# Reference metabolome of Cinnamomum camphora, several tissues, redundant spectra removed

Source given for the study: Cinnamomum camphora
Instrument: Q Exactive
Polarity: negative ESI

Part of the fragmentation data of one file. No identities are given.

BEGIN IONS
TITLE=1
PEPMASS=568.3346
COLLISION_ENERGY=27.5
61.987 100
END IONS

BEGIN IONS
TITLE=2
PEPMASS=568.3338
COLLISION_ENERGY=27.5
61.987 100
123.044 6
153.055 8
154.058 3
END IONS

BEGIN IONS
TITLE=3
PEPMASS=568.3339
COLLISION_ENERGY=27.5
61.987 100
END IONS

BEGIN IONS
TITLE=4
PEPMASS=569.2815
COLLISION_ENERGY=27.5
59.013 21
61.987 73
71.013 16
73.028 4
83.013 2
85.028 7
87.044 100
88.047 2
89.023 7
101.023 10
113.023 5
125.023 2
131.034 6
149.044 3
161.045 3
377.217 9
421.208 5
509.259 27
510.263 4
END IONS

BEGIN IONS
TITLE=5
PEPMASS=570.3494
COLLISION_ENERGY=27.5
59.013 5
61.987 100
71.013 3
89.023 2
END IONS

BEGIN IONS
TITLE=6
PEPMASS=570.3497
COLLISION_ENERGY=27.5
61.987 100
87.044 3
END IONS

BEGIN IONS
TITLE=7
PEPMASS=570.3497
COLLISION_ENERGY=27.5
61.987 100
END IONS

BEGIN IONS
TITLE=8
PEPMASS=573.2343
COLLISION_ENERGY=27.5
59.012 3
61.987 5
93.033 4
121.029 16
122.037 13
149.024 60
150.031 92
151.037 5
161.023 3
164.047 13
165.055 100
166.063 33
167.070 4
180.042 7
181.086 19
195.066 75
196.069 3
314.116 6
329.139 28
343.119 27
525.214 25
526.216 3
END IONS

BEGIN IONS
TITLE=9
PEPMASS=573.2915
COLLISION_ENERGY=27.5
59.013 97
61.987 95
71.013 80
73.028 26
83.013 9
85.028 29
89.023 100
99.007 34
101.023 81
113.024 20
119.034 22
125.024 9
128.835 7
131.034 37
143.005 7
149.045 89
161.044 12
191.055 23
375.036 7
488.210 8
513.268 55
514.277 10
END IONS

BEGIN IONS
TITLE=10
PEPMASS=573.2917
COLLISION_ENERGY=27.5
59.013 94
61.987 59
71.013 71
73.028 19
83.012 8
85.028 27
87.007 5
89.023 46
99.008 9
101.023 54
113.023 21
119.034 8
125.023 6
131.034 37
149.045 30
161.045 16
177.018 5
191.056 7
381.228 62
382.233 8
513.270 100
514.276 15
END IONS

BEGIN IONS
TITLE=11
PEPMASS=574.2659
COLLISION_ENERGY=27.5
61.987 100
63.905 3
78.958 14
96.959 23
123.044 47
152.995 9
153.055 58
169.981 3
243.017 4
256.236 7
279.232 12
448.939 3
END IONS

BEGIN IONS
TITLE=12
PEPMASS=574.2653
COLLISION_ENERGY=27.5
54.972 9
56.890 10
61.987 100
96.959 31
460.067 11
END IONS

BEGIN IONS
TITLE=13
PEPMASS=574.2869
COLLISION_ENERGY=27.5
61.987 100
END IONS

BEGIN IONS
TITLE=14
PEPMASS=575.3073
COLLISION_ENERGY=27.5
58.005 3
59.013 100
61.987 3
71.013 54
72.992 4
73.028 5
83.013 3
85.028 8
87.008 6
89.023 81
101.023 37
113.023 16
119.034 15
125.023 3
131.034 53
143.034 5
149.045 64
161.045 3
179.055 10
191.055 25
515.286 14
516.293 3
END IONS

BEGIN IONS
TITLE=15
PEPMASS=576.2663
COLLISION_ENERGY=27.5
59.013 2
61.987 100
END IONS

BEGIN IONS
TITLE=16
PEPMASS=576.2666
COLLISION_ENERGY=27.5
61.987 100
END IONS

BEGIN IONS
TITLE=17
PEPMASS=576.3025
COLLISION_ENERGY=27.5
61.987 100
80.964 7
END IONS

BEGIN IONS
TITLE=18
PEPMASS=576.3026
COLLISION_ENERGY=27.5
61.987 100
END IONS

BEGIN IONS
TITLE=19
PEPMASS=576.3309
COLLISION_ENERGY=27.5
59.013 30
71.012 2
78.958 30
79.956 3
80.964 22
94.980 4
152.984 2
152.996 3
164.986 4
168.042 5
224.069 10
225.007 5
242.079 2
277.217 100
278.221 11
502.294 67
503.297 11
END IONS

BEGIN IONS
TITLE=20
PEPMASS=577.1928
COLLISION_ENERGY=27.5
59.013 100
71.013 12
73.028 4
85.028 5
89.023 4
101.023 10
113.023 6
161.045 7
END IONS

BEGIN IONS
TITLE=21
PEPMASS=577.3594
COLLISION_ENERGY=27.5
57.033 4
59.013 100
61.987 98
71.012 18
73.028 5
85.028 7
89.023 6
101.023 12
109.028 4
113.023 4
125.023 11
137.023 4
161.023 4
161.044 6
255.029 5
284.032 5
285.040 12
289.073 8
407.077 4
517.338 88
518.343 13
533.106 7
END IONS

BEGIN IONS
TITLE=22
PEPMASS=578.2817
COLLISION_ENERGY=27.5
61.987 100
285.039 4
286.044 3
END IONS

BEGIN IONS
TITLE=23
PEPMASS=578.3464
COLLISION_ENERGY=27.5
59.013 22
78.958 21
79.956 3
80.964 17
94.980 4
152.995 2
164.985 3
168.042 3
224.069 9
225.007 2
242.079 2
279.233 100
280.236 9
504.310 58
505.313 9
END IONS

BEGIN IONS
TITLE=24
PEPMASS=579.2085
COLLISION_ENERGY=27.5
59.013 100
61.987 30
71.013 24
73.028 7
75.007 4
83.013 4
85.028 10
89.023 9
99.008 4
101.023 19
113.023 12
119.034 3
123.044 13
125.024 4
145.029 11
153.055 9
161.024 7
161.045 17
167.034 22
176.011 3
191.035 5
519.190 5
END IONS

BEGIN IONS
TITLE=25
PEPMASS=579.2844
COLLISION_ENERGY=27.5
59.012 3
71.013 9
78.958 4
78.985 6
79.956 9
80.964 67
85.028 3
87.008 3
94.980 16
96.959 16
106.980 3
122.975 3
125.023 3
134.975 3
148.990 5
152.985 5
164.985 10
225.007 11
281.249 11
299.044 2
506.326 8
579.285 100
END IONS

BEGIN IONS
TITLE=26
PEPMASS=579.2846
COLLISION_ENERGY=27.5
59.012 6
61.987 8
71.013 7
78.985 5
79.956 11
80.964 71
87.008 3
94.980 18
96.959 5
106.980 3
122.975 6
125.023 3
134.975 5
148.990 6
152.985 7
164.986 12
206.996 4
225.007 17
281.249 37
299.045 4
506.325 12
579.284 100
END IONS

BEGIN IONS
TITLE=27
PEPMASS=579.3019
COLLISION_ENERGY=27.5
59.013 48
61.987 11
71.013 56
73.028 18
75.007 8
83.013 10
85.028 34
89.023 19
101.023 36
113.023 19
161.024 15
161.045 13
178.026 14
193.050 22
211.060 9
223.061 15
265.072 8
271.025 9
300.028 13
373.223 28
519.281 100
520.288 15
END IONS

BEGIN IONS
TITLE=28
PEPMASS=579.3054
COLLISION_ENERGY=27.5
61.987 100
277.217 2
END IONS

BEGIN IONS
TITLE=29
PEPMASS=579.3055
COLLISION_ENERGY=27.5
61.987 100
END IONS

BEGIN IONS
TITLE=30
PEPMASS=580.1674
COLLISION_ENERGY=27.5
59.013 4
61.987 100
237.098 3
359.280 5
END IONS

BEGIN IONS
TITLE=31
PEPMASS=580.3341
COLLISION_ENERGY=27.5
59.013 2
61.987 100
123.044 3
167.034 8
END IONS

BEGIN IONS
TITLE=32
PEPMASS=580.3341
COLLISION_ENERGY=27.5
59.012 2
61.987 100
END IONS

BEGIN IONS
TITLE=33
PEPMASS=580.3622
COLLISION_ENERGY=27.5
59.013 15
61.987 3
78.958 7
79.956 2
80.964 12
94.980 3
225.007 2
242.080 3
281.249 100
282.252 10
506.325 28
507.329 5
END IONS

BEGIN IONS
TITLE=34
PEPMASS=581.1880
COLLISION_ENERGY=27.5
59.013 31
61.987 100
71.013 29
85.028 11
89.023 29
93.033 14
101.023 10
113.023 6
121.029 9
123.044 17
125.024 20
137.023 18
145.028 6
153.055 10
168.005 6
176.010 6
191.034 8
227.071 13
233.066 9
293.088 20
375.274 7
413.110 9
END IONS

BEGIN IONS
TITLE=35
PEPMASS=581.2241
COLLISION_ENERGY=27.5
59.013 92
61.987 83
71.013 44
75.007 18
85.028 48
88.987 46
89.023 60
101.023 33
120.996 40
123.044 78
125.023 24
134.036 25
137.024 20
145.029 20
149.045 18
151.039 18
153.054 69
160.016 70
175.039 57
193.050 22
341.102 62
371.149 100
END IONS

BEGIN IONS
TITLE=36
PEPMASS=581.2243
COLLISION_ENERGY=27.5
59.013 71
61.987 18
71.013 45
85.028 15
89.023 59
101.023 25
113.023 12
116.928 12
119.034 12
123.044 66
131.034 12
149.045 21
153.055 100
160.016 15
175.039 18
179.055 10
193.050 13
235.061 11
311.093 21
326.117 12
341.139 20
521.261 15
END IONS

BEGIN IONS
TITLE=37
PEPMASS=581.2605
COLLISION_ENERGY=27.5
59.013 11
61.987 3
71.013 5
85.028 3
89.023 4
101.023 3
123.044 3
132.021 18
133.029 4
134.036 31
149.060 5
160.016 88
161.019 5
175.039 100
176.044 9
191.070 10
193.050 36
207.066 3
235.061 17
265.072 3
295.083 4
581.260 94
END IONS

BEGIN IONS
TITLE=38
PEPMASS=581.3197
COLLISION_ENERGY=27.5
59.013 100
71.013 61
73.028 21
85.028 30
89.023 16
101.023 34
113.023 19
115.003 19
133.013 24
134.036 11
160.016 36
175.039 39
190.026 15
205.050 15
300.027 12
302.034 14
337.092 13
375.238 27
491.250 13
521.298 89
522.300 15
533.167 26
END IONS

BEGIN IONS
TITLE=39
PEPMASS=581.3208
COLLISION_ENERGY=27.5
61.987 100
279.233 2
END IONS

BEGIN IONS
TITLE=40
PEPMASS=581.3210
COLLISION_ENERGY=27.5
61.987 100
END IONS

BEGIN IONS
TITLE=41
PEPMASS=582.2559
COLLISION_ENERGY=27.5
61.987 100
END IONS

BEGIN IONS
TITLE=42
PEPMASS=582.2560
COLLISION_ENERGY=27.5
59.013 2
61.987 100
75.008 6
519.318 3
END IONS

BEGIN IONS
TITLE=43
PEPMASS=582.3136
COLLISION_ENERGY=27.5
59.013 2
61.987 100
165.055 2
END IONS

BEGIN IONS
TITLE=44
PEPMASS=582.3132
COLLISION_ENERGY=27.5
59.012 9
61.987 100
71.013 4
75.007 4
89.023 3
101.023 3
123.045 3
421.164 2
519.318 14
520.324 2
END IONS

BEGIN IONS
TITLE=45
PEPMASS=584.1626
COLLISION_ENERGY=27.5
61.987 100
END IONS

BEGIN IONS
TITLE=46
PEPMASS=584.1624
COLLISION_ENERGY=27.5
61.987 100
150.031 2
165.055 3
195.066 2
END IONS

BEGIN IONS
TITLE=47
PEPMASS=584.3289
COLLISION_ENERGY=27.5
59.013 2
61.987 100
END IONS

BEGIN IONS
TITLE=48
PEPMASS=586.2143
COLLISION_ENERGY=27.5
61.987 100
END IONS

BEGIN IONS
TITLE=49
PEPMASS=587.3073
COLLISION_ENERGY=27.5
59.013 27
61.987 19
71.013 27
72.992 4
73.028 13
85.028 5
87.008 2
89.023 28
97.028 2
99.008 29
101.023 13
113.023 3
125.023 3
131.034 5
149.044 4
191.056 6
233.155 2
275.201 2
293.213 7
425.194 2
455.264 2
587.307 100
END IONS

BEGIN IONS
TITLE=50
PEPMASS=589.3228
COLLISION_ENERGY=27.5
75.007 100
END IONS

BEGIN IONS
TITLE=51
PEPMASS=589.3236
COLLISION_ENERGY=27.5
75.007 100
END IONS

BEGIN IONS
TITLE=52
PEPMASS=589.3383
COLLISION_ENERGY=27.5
59.013 100
277.217 7
END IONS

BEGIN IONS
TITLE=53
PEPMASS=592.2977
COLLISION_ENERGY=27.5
61.987 100
END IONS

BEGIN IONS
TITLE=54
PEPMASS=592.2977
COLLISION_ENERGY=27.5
61.987 100
80.964 3
END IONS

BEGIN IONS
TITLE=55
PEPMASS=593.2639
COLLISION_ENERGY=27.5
71.013 7
78.985 5
79.956 34
80.964 54
85.028 3
94.980 12
122.975 5
125.023 3
134.975 5
148.990 5
151.003 4
152.986 6
164.985 9
206.996 3
225.007 18
255.029 4
271.025 7
299.047 3
300.027 9
301.035 12
455.159 3
593.263 100
END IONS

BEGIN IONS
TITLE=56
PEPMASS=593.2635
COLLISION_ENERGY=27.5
61.987 9
71.013 9
78.985 6
79.956 11
80.964 75
85.028 3
87.007 3
94.980 17
97.028 3
101.023 3
106.980 4
122.975 7
125.023 4
134.975 5
148.990 6
152.985 7
164.985 12
182.996 3
225.007 18
284.032 4
285.039 4
593.263 100
END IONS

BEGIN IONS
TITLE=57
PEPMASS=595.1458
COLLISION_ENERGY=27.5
57.033 7
61.987 9
71.012 7
107.013 7
115.003 8
117.033 8
125.023 49
133.013 11
145.029 23
151.003 22
153.019 7
153.055 7
178.998 11
190.026 8
205.050 8
259.061 67
269.045 100
270.049 8
287.056 30
287.092 13
307.082 16
595.148 25
END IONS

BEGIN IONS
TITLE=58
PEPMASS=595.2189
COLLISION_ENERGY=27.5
59.012 3
61.987 20
89.038 3
117.033 7
132.021 8
133.029 11
134.036 76
135.045 27
137.023 8
147.044 2
149.060 7
160.016 18
161.024 8
166.026 3
175.039 12
178.027 5
179.034 21
181.050 3
193.050 43
207.066 7
580.196 5
595.219 100
END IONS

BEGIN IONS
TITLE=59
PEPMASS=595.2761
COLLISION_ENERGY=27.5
59.013 4
61.987 3
71.013 5
85.028 3
101.023 4
119.013 3
121.029 3
125.023 7
147.008 5
149.024 11
151.003 3
163.039 3
164.047 9
175.003 24
190.026 65
191.031 5
205.050 65
206.054 4
223.061 9
259.061 10
269.045 14
595.277 100
END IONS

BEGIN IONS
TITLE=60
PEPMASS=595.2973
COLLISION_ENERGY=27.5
59.013 43
61.987 14
71.013 36
73.028 8
85.028 12
89.023 18
101.023 25
113.024 10
123.044 41
125.023 12
153.055 63
161.045 10
255.029 31
271.024 31
284.032 9
285.037 11
300.027 60
301.034 21
373.129 10
433.153 27
535.276 100
536.279 11
END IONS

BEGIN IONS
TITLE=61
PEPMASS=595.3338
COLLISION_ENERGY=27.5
59.013 9
60.992 15
61.987 83
71.013 9
73.028 3
85.028 4
87.007 4
88.003 3
88.987 100
89.023 18
101.023 6
113.023 3
125.023 4
137.024 5
145.029 3
151.003 3
179.107 5
300.029 4
301.033 5
302.037 6
303.041 4
463.328 8
END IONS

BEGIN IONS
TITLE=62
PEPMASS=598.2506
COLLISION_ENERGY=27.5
59.013 3
61.987 100
123.044 4
150.031 2
153.055 4
161.024 5
165.055 2
535.255 5
END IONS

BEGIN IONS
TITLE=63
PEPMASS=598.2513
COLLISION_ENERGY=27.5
61.987 100
END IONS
